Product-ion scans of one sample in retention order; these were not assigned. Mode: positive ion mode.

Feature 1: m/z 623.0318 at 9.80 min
mz = [540.003, 623.032, 477.984, 558.015, 393.963, 475.989, 455.983, 413.971, 415.966, 331.943, 351.950, 541.005, 289.930, 457.978]
relInt = [100, 82, 37, 35, 24, 23, 20, 15, 14, 13, 9, 8, 8, 7]

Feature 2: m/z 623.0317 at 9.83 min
mz = [540.004, 623.031, 477.985, 558.015, 393.963, 475.988, 455.982, 413.970, 331.943, 415.966, 351.950, 289.930, 541.006, 457.978]
relInt = [100, 80, 41, 33, 26, 25, 23, 18, 14, 13, 10, 9, 9, 7]

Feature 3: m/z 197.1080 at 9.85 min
mz = [154.049, 150.943, 132.931, 70.029, 197.106, 124.084, 98.029, 142.928, 72.902, 169.110, 124.991, 70.922, 114.919, 72.046]
relInt = [100, 93, 88, 52, 49, 48, 39, 35, 28, 23, 21, 20, 19, 16]

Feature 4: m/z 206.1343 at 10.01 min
mz = [105.040, 132.931, 103.024, 150.944, 79.020, 92.988, 72.902, 164.958, 122.995, 102.917, 116.985, 142.927, 130.934, 114.918]
relInt = [100, 46, 28, 27, 15, 15, 13, 11, 9, 7, 7, 7, 7, 6]

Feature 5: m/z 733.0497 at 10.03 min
mz = [622.028, 644.010, 377.006, 130.974, 148.987, 623.033, 386.010, 167.001, 602.021, 645.010, 397.021, 378.008, 115.007, 641.003]
relInt = [100, 86, 54, 39, 34, 16, 14, 14, 14, 8, 6, 6, 5, 4]

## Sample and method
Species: Bacillus sp.
Mass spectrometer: impact HD
Run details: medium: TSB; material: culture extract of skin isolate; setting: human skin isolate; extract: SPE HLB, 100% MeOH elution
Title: Human Skin Microbiome Isolates
Accession: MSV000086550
